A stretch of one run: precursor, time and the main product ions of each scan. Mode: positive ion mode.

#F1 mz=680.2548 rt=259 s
335.178 / 3%; 337.103 / 45%; 337.191 / 3%; 338.104 / 10%; 365.133 / 100%; 365.191 / 5%; 366.136 / 22%; 367.139 / 3%

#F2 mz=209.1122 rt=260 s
77.032 / 6%; 95.049 / 6%; 105.029 / 100%; 105.068 / 8%; 107.048 / 19%; 109.057 / 4%; 109.095 / 5%; 115.048 / 7%; 118.897 / 4%; 140.948 / 5%; 149.061 / 7%; 150.099 / 4%; 163.021 / 8%; 164.026 / 6%; 165.989 / 4%; 184.049 / 4%; 192.001 / 5%; 199.041 / 5%

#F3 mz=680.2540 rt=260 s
335.185 / 5%; 337.102 / 49%; 337.195 / 4%; 338.107 / 11%; 339.104 / 3%; 365.134 / 100%; 365.190 / 5%; 366.136 / 24%; 367.137 / 5%

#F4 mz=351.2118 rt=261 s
107.046 / 2%; 109.094 / 3%; 119.089 / 3%; 140.110 / 3%; 152.066 / 5%; 189.126 / 2%; 197.009 / 2%; 200.058 / 3%; 205.117 / 3%; 207.032 / 2%; 215.019 / 5%; 247.078 / 4%; 249.200 / 3%; 261.109 / 2%; 333.201 / 13%; 349.159 / 3%; 349.190 / 6%; 351.211 / 100%

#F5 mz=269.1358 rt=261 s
95.081 / 19%; 98.863 / 14%; 105.066 / 27%; 112.012 / 9%; 127.034 / 100%; 128.060 / 10%; 133.014 / 14%; 136.043 / 10%; 141.019 / 15%; 141.051 / 23%; 149.055 / 11%; 155.031 / 79%; 158.040 / 10%; 170.055 / 52%; 201.045 / 11%; 201.073 / 9%; 203.094 / 22%; 221.100 / 15%

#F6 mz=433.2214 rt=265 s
107.045 / 100%; 131.046 / 66%; 133.063 / 11%; 145.059 / 9%; 147.077 / 24%; 149.058 / 16%; 157.065 / 10%; 159.077 / 9%; 171.078 / 14%; 173.058 / 11%; 173.094 / 8%; 185.059 / 9%; 187.108 / 20%; 203.066 / 15%; 213.125 / 15%; 226.095 / 10%; 233.074 / 11%; 307.164 / 12%

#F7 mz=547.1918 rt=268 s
233.075 / 14%; 335.177 / 7%; 337.102 / 100%; 338.108 / 24%; 339.105 / 2%

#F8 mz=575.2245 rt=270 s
149.056 / 7%; 166.091 / 4%; 177.117 / 3%; 213.147 / 3%; 233.081 / 7%; 259.057 / 4%; 261.106 / 15%; 262.107 / 4%; 263.119 / 6%; 276.105 / 3%; 327.045 / 3%; 335.177 / 11%; 337.101 / 38%; 338.107 / 4%; 365.133 / 100%; 365.194 / 5%; 366.138 / 22%; 367.143 / 5%

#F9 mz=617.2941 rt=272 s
93.067 / 16%; 107.043 / 46%; 109.022 / 11%; 121.061 / 88%; 122.063 / 20%; 133.060 / 11%; 139.072 / 100%; 145.055 / 12%; 161.092 / 11%; 187.104 / 17%; 233.083 / 10%; 265.100 / 10%; 271.046 / 10%; 301.126 / 26%; 303.154 / 17%; 305.096 / 30%; 337.102 / 44%; 365.132 / 10%

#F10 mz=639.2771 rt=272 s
149.064 / 8%; 184.070 / 9%; 201.143 / 8%; 208.064 / 8%; 217.081 / 10%; 253.141 / 7%; 295.147 / 7%; 322.164 / 9%; 323.180 / 9%; 325.161 / 10%; 325.198 / 32%; 335.175 / 9%; 337.099 / 21%; 338.107 / 16%; 365.135 / 11%; 470.187 / 6%; 637.377 / 7%; 639.274 / 100%

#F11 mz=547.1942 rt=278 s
149.057 / 2%; 161.104 / 2%; 225.054 / 2%; 233.075 / 11%; 277.179 / 2%; 319.155 / 3%; 321.160 / 3%; 333.167 / 3%; 335.171 / 2%; 337.049 / 2%; 337.103 / 100%; 338.106 / 18%; 387.073 / 2%; 408.115 / 2%

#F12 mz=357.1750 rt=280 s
97.050 / 8%; 105.030 / 100%; 135.075 / 7%; 149.056 / 9%; 151.035 / 13%; 153.025 / 9%; 153.046 / 8%; 161.076 / 9%; 163.071 / 43%; 167.066 / 18%; 205.121 / 7%; 211.939 / 7%; 217.100 / 9%; 219.078 / 10%; 243.028 / 7%; 243.094 / 10%; 257.151 / 9%; 296.186 / 7%

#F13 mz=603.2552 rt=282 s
261.109 / 17%; 262.110 / 3%; 337.102 / 3%; 365.134 / 100%; 366.137 / 27%; 367.137 / 5%

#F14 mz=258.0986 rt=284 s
105.028 / 100%; 106.032 / 14%; 111.075 / 5%; 123.045 / 4%; 132.047 / 5%; 132.070 / 5%; 139.073 / 4%; 151.046 / 4%; 163.072 / 43%; 163.111 / 5%; 164.077 / 9%; 165.996 / 5%; 168.088 / 5%; 170.086 / 6%; 179.010 / 5%; 199.079 / 5%; 221.067 / 5%; 239.071 / 4%

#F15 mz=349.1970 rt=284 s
105.027 / 13%; 108.053 / 7%; 114.030 / 8%; 119.077 / 7%; 137.091 / 7%; 147.115 / 10%; 147.976 / 8%; 149.018 / 8%; 159.070 / 6%; 165.004 / 13%; 173.029 / 8%; 186.062 / 7%; 215.019 / 7%; 219.049 / 9%; 223.088 / 8%; 240.058 / 7%; 291.113 / 7%; 349.198 / 100%

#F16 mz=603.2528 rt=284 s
178.111 / 3%; 261.108 / 16%; 289.142 / 4%; 293.172 / 3%; 312.111 / 2%; 337.102 / 7%; 363.172 / 3%; 365.134 / 100%; 366.135 / 21%; 367.135 / 3%

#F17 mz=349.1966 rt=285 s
95.043 / 5%; 95.081 / 8%; 105.029 / 11%; 149.059 / 10%; 157.096 / 5%; 165.088 / 11%; 177.056 / 5%; 189.002 / 6%; 197.057 / 5%; 198.029 / 5%; 199.061 / 8%; 204.167 / 5%; 247.083 / 6%; 275.239 / 5%; 313.192 / 5%; 331.056 / 5%; 347.178 / 5%; 349.197 / 100%

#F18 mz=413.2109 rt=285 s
105.028 / 25%; 149.057 / 100%; 153.092 / 10%; 179.002 / 10%; 208.105 / 10%; 209.068 / 12%; 215.020 / 33%; 216.019 / 9%; 225.086 / 9%; 231.099 / 11%; 241.039 / 12%; 285.061 / 8%; 295.078 / 9%; 296.101 / 11%; 313.091 / 9%; 367.179 / 11%; 395.189 / 9%; 411.158 / 12%

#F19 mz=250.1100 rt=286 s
101.019 / 5%; 105.030 / 65%; 135.046 / 16%; 137.042 / 5%; 163.018 / 9%; 163.072 / 5%; 181.032 / 13%; 182.032 / 5%; 199.042 / 100%; 200.042 / 16%; 201.042 / 25%; 203.051 / 10%; 221.062 / 20%; 222.066 / 10%; 223.053 / 7%; 239.073 / 54%; 240.074 / 16%; 241.070 / 11%

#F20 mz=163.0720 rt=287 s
77.034 / 54%; 81.029 / 3%; 88.998 / 3%; 96.047 / 3%; 105.029 / 100%; 106.032 / 14%; 124.144 / 2%; 130.068 / 2%; 163.073 / 3%

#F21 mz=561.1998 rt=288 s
160.987 / 16%; 178.997 / 13%; 197.009 / 15%; 215.019 / 61%; 229.038 / 5%; 240.116 / 5%; 261.106 / 22%; 277.069 / 8%; 295.084 / 29%; 296.085 / 6%; 313.094 / 54%; 314.095 / 6%; 321.170 / 7%; 323.078 / 100%; 323.186 / 5%; 324.083 / 13%; 341.090 / 66%; 342.093 / 8%

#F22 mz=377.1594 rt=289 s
105.029 / 16%; 160.990 / 6%; 163.072 / 11%; 173.050 / 6%; 178.998 / 10%; 197.008 / 14%; 209.067 / 5%; 215.019 / 29%; 216.025 / 5%; 249.097 / 5%; 258.099 / 100%; 259.102 / 9%; 261.108 / 5%; 273.138 / 5%; 277.078 / 5%; 295.084 / 19%; 297.111 / 6%; 313.094 / 25%

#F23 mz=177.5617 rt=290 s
77.033 / 8%; 84.953 / 5%; 105.029 / 100%; 105.064 / 6%; 106.035 / 21%; 112.984 / 11%; 115.992 / 8%; 120.056 / 7%; 131.002 / 7%; 137.093 / 8%; 149.100 / 8%; 151.023 / 9%; 167.022 / 10%

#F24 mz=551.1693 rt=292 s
178.999 / 13%; 197.011 / 26%; 215.021 / 61%; 233.031 / 11%; 255.048 / 9%; 261.108 / 22%; 277.073 / 15%; 295.082 / 93%; 296.088 / 13%; 313.048 / 27%; 313.092 / 100%; 314.097 / 21%; 315.050 / 9%; 315.133 / 9%; 331.059 / 90%; 332.065 / 9%; 333.059 / 42%; 515.196 / 13%

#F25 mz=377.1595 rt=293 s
105.029 / 15%; 145.066 / 3%; 160.987 / 6%; 178.998 / 9%; 191.055 / 6%; 197.008 / 13%; 197.080 / 25%; 206.086 / 7%; 209.065 / 9%; 215.019 / 32%; 255.051 / 4%; 258.098 / 100%; 259.101 / 5%; 277.072 / 17%; 295.082 / 45%; 296.087 / 5%; 313.093 / 24%; 319.048 / 4%

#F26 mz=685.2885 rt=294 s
87.039 / 9%; 89.055 / 9%; 133.082 / 36%; 177.109 / 27%; 215.019 / 14%; 283.170 / 11%; 295.084 / 21%; 313.091 / 25%; 353.228 / 27%; 354.227 / 15%; 371.224 / 11%; 437.227 / 8%; 445.233 / 10%; 447.167 / 71%; 448.175 / 20%; 465.178 / 100%; 466.190 / 24%; 515.192 / 9%

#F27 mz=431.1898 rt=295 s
105.030 / 40%; 181.031 / 33%; 199.041 / 96%; 200.046 / 13%; 215.023 / 20%; 221.061 / 49%; 227.124 / 20%; 237.058 / 32%; 239.072 / 100%; 240.071 / 34%; 241.073 / 39%; 263.080 / 17%; 279.108 / 59%; 281.100 / 15%; 287.132 / 22%; 327.165 / 15%; 351.116 / 22%; 431.194 / 24%

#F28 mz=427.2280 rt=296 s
105.028 / 9%; 191.061 / 7%; 203.142 / 8%; 211.087 / 10%; 217.136 / 11%; 229.077 / 14%; 239.118 / 7%; 244.095 / 6%; 247.080 / 16%; 251.100 / 7%; 269.102 / 20%; 333.178 / 14%; 351.179 / 18%; 352.181 / 12%; 369.189 / 28%; 387.196 / 13%; 425.251 / 8%; 427.226 / 100%

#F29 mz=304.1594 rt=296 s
105.030 / 38%; 160.987 / 21%; 197.010 / 58%; 201.077 / 21%; 209.064 / 17%; 215.019 / 100%; 216.024 / 19%; 219.085 / 50%; 231.092 / 19%; 245.067 / 18%; 247.080 / 53%; 251.093 / 21%; 253.110 / 17%; 263.075 / 99%; 269.101 / 48%; 271.115 / 19%; 281.086 / 23%; 287.116 / 58%

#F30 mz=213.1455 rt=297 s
79.050 / 9%; 93.066 / 14%; 95.079 / 8%; 97.059 / 7%; 105.028 / 100%; 105.063 / 23%; 105.097 / 6%; 119.012 / 11%; 119.082 / 7%; 124.982 / 5%; 128.056 / 8%; 143.049 / 5%; 149.053 / 18%; 184.011 / 9%; 199.105 / 5%; 201.048 / 5%; 202.014 / 7%; 207.065 / 8%

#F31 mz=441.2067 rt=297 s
139.124 / 8%; 149.060 / 8%; 213.076 / 14%; 229.207 / 8%; 231.115 / 17%; 233.077 / 30%; 235.101 / 12%; 245.068 / 18%; 261.105 / 30%; 262.965 / 8%; 263.080 / 17%; 271.096 / 13%; 285.128 / 8%; 337.105 / 8%; 351.174 / 14%; 355.095 / 8%; 381.178 / 10%; 441.207 / 100%

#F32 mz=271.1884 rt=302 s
77.025 / 9%; 81.030 / 6%; 92.057 / 7%; 105.029 / 100%; 119.078 / 7%; 123.077 / 6%; 126.029 / 14%; 136.985 / 7%; 141.047 / 7%; 142.056 / 9%; 142.077 / 7%; 145.049 / 7%; 145.087 / 7%; 147.076 / 7%; 149.058 / 67%; 149.127 / 7%; 165.074 / 7%; 205.109 / 7%

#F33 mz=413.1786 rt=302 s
105.028 / 35%; 113.055 / 14%; 115.036 / 8%; 128.109 / 6%; 149.057 / 100%; 150.063 / 6%; 165.071 / 6%; 171.064 / 7%; 173.063 / 13%; 185.044 / 6%; 193.089 / 7%; 199.048 / 6%; 204.072 / 6%; 215.020 / 8%; 226.062 / 6%; 230.104 / 6%; 245.065 / 7%; 279.130 / 6%

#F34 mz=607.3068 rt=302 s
102.062 / 16%; 133.082 / 39%; 166.084 / 41%; 177.110 / 55%; 221.135 / 17%; 261.110 / 16%; 262.110 / 14%; 265.162 / 13%; 267.162 / 11%; 273.157 / 17%; 291.166 / 57%; 293.170 / 17%; 337.103 / 100%; 338.105 / 14%; 365.134 / 42%; 366.135 / 41%; 482.227 / 13%; 607.312 / 14%

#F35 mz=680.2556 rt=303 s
89.056 / 2%; 133.083 / 3%; 177.109 / 3%; 337.103 / 48%; 338.107 / 9%; 365.133 / 100%; 366.137 / 22%

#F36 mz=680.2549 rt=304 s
177.108 / 3%; 243.098 / 2%; 337.102 / 39%; 338.104 / 6%; 339.107 / 2%; 365.133 / 100%; 365.188 / 2%; 366.139 / 21%; 367.147 / 3%

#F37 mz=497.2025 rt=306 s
175.108 / 2%; 259.091 / 100%; 260.094 / 15%; 261.106 / 62%; 262.108 / 5%; 317.133 / 4%; 377.154 / 6%; 437.177 / 9%; 438.181 / 3%; 497.197 / 7%

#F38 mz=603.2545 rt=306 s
89.052 / 3%; 177.111 / 2%; 243.091 / 3%; 259.092 / 16%; 259.124 / 3%; 260.097 / 3%; 261.107 / 23%; 262.109 / 3%; 337.097 / 3%; 365.135 / 100%; 366.138 / 18%; 367.137 / 3%; 368.146 / 2%; 369.092 / 2%

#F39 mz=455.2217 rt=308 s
125.095 / 13%; 171.100 / 23%; 189.109 / 13%; 211.090 / 51%; 212.077 / 11%; 227.128 / 10%; 229.088 / 44%; 231.084 / 13%; 245.138 / 16%; 247.103 / 65%; 248.108 / 9%; 255.104 / 11%; 267.119 / 29%; 268.108 / 12%; 285.114 / 25%; 303.128 / 10%; 453.246 / 14%; 455.220 / 100%

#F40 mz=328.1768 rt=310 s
83.082 / 10%; 105.030 / 30%; 109.058 / 11%; 109.098 / 49%; 137.092 / 33%; 149.056 / 25%; 155.101 / 20%; 163.108 / 10%; 177.086 / 29%; 178.996 / 12%; 185.132 / 11%; 211.061 / 26%; 215.022 / 25%; 219.084 / 10%; 229.073 / 35%; 247.082 / 100%; 291.186 / 12%; 311.049 / 10%

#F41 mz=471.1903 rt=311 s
153.018 / 6%; 223.138 / 5%; 227.056 / 28%; 227.122 / 13%; 233.076 / 27%; 245.066 / 65%; 245.137 / 5%; 246.074 / 12%; 253.084 / 7%; 261.109 / 100%; 262.110 / 24%; 263.078 / 45%; 281.092 / 6%; 283.084 / 15%; 301.093 / 34%; 302.093 / 6%; 319.100 / 16%; 471.189 / 26%

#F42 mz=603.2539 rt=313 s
89.067 / 3%; 133.086 / 4%; 149.052 / 4%; 163.074 / 3%; 221.139 / 3%; 261.106 / 29%; 269.115 / 5%; 283.169 / 4%; 285.097 / 3%; 289.135 / 3%; 291.154 / 3%; 305.162 / 3%; 337.102 / 25%; 365.133 / 100%; 366.138 / 27%; 367.142 / 9%; 367.208 / 3%; 601.347 / 3%

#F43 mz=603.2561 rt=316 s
133.081 / 4%; 149.058 / 4%; 163.071 / 3%; 213.109 / 4%; 223.124 / 3%; 261.108 / 33%; 262.111 / 3%; 291.151 / 10%; 321.223 / 3%; 332.105 / 7%; 333.110 / 4%; 337.103 / 17%; 338.098 / 5%; 365.133 / 100%; 366.137 / 28%; 367.141 / 7%; 469.224 / 3%; 601.319 / 3%

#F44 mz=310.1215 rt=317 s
84.968 / 7%; 86.985 / 13%; 100.017 / 25%; 103.048 / 5%; 105.028 / 9%; 116.012 / 91%; 118.012 / 6%; 118.027 / 17%; 121.063 / 6%; 123.006 / 5%; 137.038 / 5%; 166.953 / 100%; 167.956 / 5%; 184.962 / 9%; 197.013 / 4%; 217.068 / 5%; 249.044 / 5%; 300.133 / 5%

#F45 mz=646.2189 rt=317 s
133.079 / 6%; 140.010 / 20%; 149.056 / 30%; 177.026 / 27%; 177.108 / 6%; 207.109 / 4%; 211.134 / 4%; 261.109 / 4%; 276.043 / 4%; 331.192 / 4%; 332.103 / 100%; 333.105 / 18%; 335.140 / 4%; 335.179 / 10%; 337.104 / 26%; 338.103 / 4%; 340.202 / 4%; 365.139 / 4%

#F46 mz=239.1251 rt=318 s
77.033 / 13%; 89.032 / 7%; 91.064 / 6%; 105.030 / 100%; 106.031 / 12%; 114.997 / 4%; 117.067 / 8%; 123.074 / 4%; 125.092 / 5%; 149.010 / 4%; 160.988 / 7%; 163.068 / 6%; 167.048 / 6%; 177.038 / 4%; 190.957 / 7%; 215.018 / 5%; 217.074 / 4%; 219.012 / 4%

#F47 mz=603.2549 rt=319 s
149.163 / 2%; 166.083 / 3%; 183.116 / 2%; 244.103 / 3%; 261.106 / 20%; 301.018 / 2%; 319.146 / 3%; 337.099 / 7%; 349.185 / 2%; 363.152 / 3%; 365.134 / 100%; 366.138 / 20%; 367.104 / 3%

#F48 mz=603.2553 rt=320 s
89.056 / 2%; 138.094 / 2%; 231.130 / 2%; 245.140 / 2%; 261.108 / 26%; 262.110 / 2%; 267.153 / 2%; 290.214 / 2%; 293.163 / 2%; 337.107 / 6%; 363.207 / 2%; 365.135 / 100%; 366.135 / 21%; 367.137 / 6%; 367.176 / 3%; 385.199 / 3%; 391.196 / 2%; 414.159 / 2%

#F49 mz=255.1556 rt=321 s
77.036 / 13%; 105.029 / 100%; 105.069 / 9%; 106.031 / 13%; 106.062 / 6%; 115.996 / 5%; 131.078 / 7%; 133.109 / 7%; 135.073 / 6%; 147.985 / 5%; 150.064 / 6%; 151.068 / 5%; 163.075 / 9%; 172.112 / 7%; 190.997 / 5%; 211.024 / 6%; 219.102 / 6%; 221.072 / 7%

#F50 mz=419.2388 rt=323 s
99.038 / 6%; 105.029 / 9%; 149.055 / 6%; 155.104 / 6%; 173.086 / 6%; 189.111 / 7%; 202.065 / 6%; 205.110 / 6%; 227.125 / 9%; 245.124 / 6%; 262.110 / 6%; 267.050 / 9%; 273.104 / 6%; 333.087 / 5%; 350.153 / 6%; 359.268 / 5%; 416.355 / 6%; 419.239 / 100%

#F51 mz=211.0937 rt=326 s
97.025 / 6%; 100.985 / 10%; 104.051 / 7%; 105.028 / 100%; 106.030 / 18%; 109.056 / 7%; 119.082 / 8%; 123.007 / 7%; 142.016 / 4%; 179.050 / 10%; 182.062 / 7%; 199.043 / 14%; 201.055 / 7%; 203.019 / 6%

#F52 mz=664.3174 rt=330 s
141.065 / 2%; 149.057 / 4%; 165.053 / 2%; 169.099 / 3%; 227.138 / 9%; 287.158 / 2%; 335.217 / 3%; 337.101 / 44%; 338.108 / 7%; 347.179 / 2%; 353.097 / 100%; 354.101 / 12%

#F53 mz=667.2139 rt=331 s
169.097 / 3%; 227.140 / 8%; 287.162 / 3%; 337.103 / 48%; 338.105 / 7%; 353.097 / 100%; 354.102 / 22%; 355.103 / 2%; 489.211 / 3%; 549.232 / 10%; 609.251 / 15%; 610.250 / 4%

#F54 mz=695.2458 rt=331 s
243.093 / 3%; 337.100 / 3%; 353.098 / 92%; 354.096 / 15%; 365.134 / 100%; 366.138 / 20%; 367.139 / 7%; 381.111 / 3%

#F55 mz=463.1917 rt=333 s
129.067 / 4%; 133.060 / 6%; 133.099 / 6%; 149.050 / 4%; 153.080 / 4%; 155.078 / 4%; 191.136 / 4%; 215.016 / 5%; 217.144 / 4%; 234.072 / 5%; 241.034 / 4%; 249.147 / 4%; 261.108 / 4%; 347.104 / 20%; 349.214 / 4%; 355.191 / 4%; 461.249 / 6%; 463.191 / 100%

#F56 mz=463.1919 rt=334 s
91.052 / 2%; 99.039 / 3%; 119.046 / 2%; 143.000 / 2%; 195.036 / 2%; 211.082 / 2%; 233.074 / 6%; 234.082 / 2%; 261.111 / 2%; 299.060 / 2%; 310.215 / 2%; 337.202 / 2%; 347.107 / 24%; 348.120 / 3%; 425.207 / 2%; 461.210 / 4%; 461.254 / 2%; 463.191 / 100%

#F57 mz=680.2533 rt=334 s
133.082 / 3%; 321.201 / 2%; 335.217 / 6%; 337.102 / 53%; 338.106 / 13%; 353.099 / 14%; 354.100 / 2%; 365.134 / 100%; 366.137 / 22%; 367.112 / 9%; 368.114 / 3%

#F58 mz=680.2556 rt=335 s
149.062 / 3%; 335.217 / 10%; 336.220 / 3%; 337.101 / 51%; 338.106 / 9%; 351.208 / 2%; 353.097 / 61%; 353.205 / 2%; 354.101 / 8%; 365.134 / 100%; 366.135 / 29%; 367.110 / 5%; 367.138 / 7%; 369.092 / 6%

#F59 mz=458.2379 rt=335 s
105.029 / 21%; 127.071 / 6%; 133.097 / 7%; 149.056 / 100%; 159.066 / 7%; 163.075 / 14%; 167.107 / 6%; 193.082 / 12%; 201.142 / 6%; 215.019 / 6%; 227.134 / 7%; 233.079 / 8%; 245.132 / 9%; 253.147 / 14%; 254.146 / 9%; 261.112 / 6%; 337.106 / 5%; 347.213 / 5%

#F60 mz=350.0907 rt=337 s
105.028 / 9%; 106.033 / 3%; 121.024 / 22%; 122.033 / 2%; 149.056 / 86%; 150.062 / 4%; 165.052 / 100%; 165.133 / 2%; 166.054 / 9%; 231.010 / 2%; 261.106 / 3%; 348.332 / 3%

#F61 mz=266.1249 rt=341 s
89.017 / 67%; 99.005 / 33%; 100.987 / 15%; 117.012 / 14%; 126.966 / 13%; 128.983 / 13%; 140.002 / 15%; 149.046 / 13%; 162.987 / 15%; 180.997 / 15%; 183.030 / 16%; 190.983 / 12%; 201.039 / 32%; 205.033 / 16%; 208.995 / 26%; 219.050 / 79%; 225.058 / 12%; 237.062 / 100%

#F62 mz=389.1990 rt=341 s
140.003 / 17%; 153.998 / 21%; 163.008 / 11%; 182.030 / 37%; 201.038 / 11%; 210.061 / 14%; 219.052 / 42%; 237.061 / 100%; 238.070 / 11%; 256.963 / 10%; 265.058 / 18%; 283.068 / 12%; 285.100 / 11%; 288.986 / 22%; 303.109 / 20%; 306.993 / 25%; 321.116 / 39%; 329.150 / 14%

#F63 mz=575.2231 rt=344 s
113.058 / 2%; 161.128 / 2%; 193.154 / 2%; 213.106 / 2%; 233.076 / 3%; 261.106 / 49%; 262.109 / 9%; 333.200 / 2%; 337.101 / 100%; 338.105 / 21%; 339.105 / 2%; 365.134 / 34%; 366.135 / 6%; 573.229 / 2%

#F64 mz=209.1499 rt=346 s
77.034 / 15%; 95.078 / 10%; 104.902 / 7%; 105.003 / 9%; 105.029 / 100%; 109.021 / 5%; 115.048 / 5%; 148.110 / 8%; 149.055 / 9%; 155.035 / 10%; 161.027 / 8%; 193.016 / 14%; 199.040 / 13%

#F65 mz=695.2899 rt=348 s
147.078 / 16%; 184.071 / 16%; 221.137 / 17%; 261.108 / 17%; 262.107 / 21%; 301.102 / 19%; 337.098 / 16%; 351.224 / 21%; 365.137 / 21%; 366.127 / 12%; 381.200 / 17%; 515.217 / 12%; 575.237 / 28%; 576.254 / 13%; 635.264 / 47%; 636.276 / 16%; 693.435 / 18%; 695.290 / 100%

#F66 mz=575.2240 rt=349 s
189.108 / 3%; 227.126 / 4%; 261.107 / 54%; 262.110 / 7%; 337.102 / 100%; 338.104 / 22%; 365.133 / 25%; 366.136 / 6%; 373.233 / 2%; 387.240 / 2%; 435.240 / 2%

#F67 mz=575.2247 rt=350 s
175.084 / 2%; 189.109 / 3%; 215.067 / 2%; 227.127 / 4%; 233.076 / 3%; 261.108 / 67%; 262.113 / 14%; 265.142 / 3%; 335.083 / 12%; 336.087 / 4%; 337.102 / 100%; 338.107 / 19%; 365.133 / 42%; 366.136 / 12%; 367.109 / 2%; 367.142 / 2%

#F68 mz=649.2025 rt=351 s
149.056 / 3%; 335.088 / 15%; 336.092 / 3%; 337.103 / 100%; 338.106 / 15%; 339.110 / 2%

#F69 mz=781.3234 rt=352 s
101.053 / 5%; 167.069 / 6%; 179.133 / 5%; 181.190 / 5%; 184.071 / 12%; 209.112 / 5%; 213.105 / 8%; 280.178 / 9%; 340.189 / 7%; 421.203 / 7%; 480.080 / 5%; 503.132 / 5%; 601.281 / 6%; 661.272 / 12%; 662.287 / 7%; 721.302 / 18%; 722.297 / 6%; 781.322 / 100%

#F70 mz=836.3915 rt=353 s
95.044 / 20%; 221.129 / 16%; 237.159 / 7%; 261.159 / 11%; 279.170 / 41%; 280.169 / 14%; 297.180 / 16%; 339.193 / 100%; 340.196 / 16%; 399.216 / 44%; 459.235 / 20%; 477.251 / 10%; 519.262 / 17%; 579.276 / 13%; 639.295 / 12%; 699.324 / 11%; 721.310 / 11%; 781.326 / 37%

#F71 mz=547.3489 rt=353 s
125.092 / 9%; 189.108 / 5%; 190.114 / 4%; 199.129 / 3%; 217.137 / 4%; 227.123 / 3%; 233.076 / 18%; 235.086 / 4%; 245.138 / 7%; 249.187 / 3%; 337.103 / 100%; 338.107 / 15%; 339.109 / 4%; 359.242 / 4%; 387.232 / 9%; 431.274 / 3%; 433.299 / 3%; 545.346 / 7%

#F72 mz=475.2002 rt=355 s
105.030 / 31%; 106.036 / 9%; 107.080 / 13%; 149.056 / 100%; 150.060 / 15%; 161.030 / 9%; 163.072 / 24%; 173.141 / 9%; 195.136 / 8%; 223.090 / 16%; 226.057 / 10%; 233.073 / 18%; 263.158 / 12%; 355.163 / 25%; 361.124 / 28%; 415.181 / 20%; 473.289 / 13%; 475.202 / 18%

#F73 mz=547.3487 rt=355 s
88.052 / 2%; 107.080 / 3%; 139.102 / 2%; 153.088 / 2%; 173.128 / 3%; 189.107 / 2%; 191.135 / 2%; 227.126 / 4%; 233.077 / 20%; 267.151 / 3%; 307.093 / 34%; 308.094 / 5%; 337.103 / 100%; 338.106 / 14%; 339.105 / 4%; 431.278 / 4%; 529.341 / 2%; 545.341 / 8%

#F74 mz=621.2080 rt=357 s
133.083 / 5%; 171.094 / 2%; 177.107 / 3%; 195.100 / 2%; 249.178 / 3%; 304.120 / 3%; 307.092 / 100%; 307.143 / 2%; 307.220 / 7%; 308.093 / 18%; 309.101 / 2%; 337.105 / 29%; 338.106 / 7%; 350.173 / 2%; 365.130 / 4%; 393.222 / 3%; 413.214 / 3%; 619.385 / 2%

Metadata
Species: Homo sapiens
Acquired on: maXis
Study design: Swab samples from pediatric cystic fibrosis patients were profiled by LC-MS/MS for metabolomics.
This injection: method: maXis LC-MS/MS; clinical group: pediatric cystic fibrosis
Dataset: Pediatric CF samples
MassIVE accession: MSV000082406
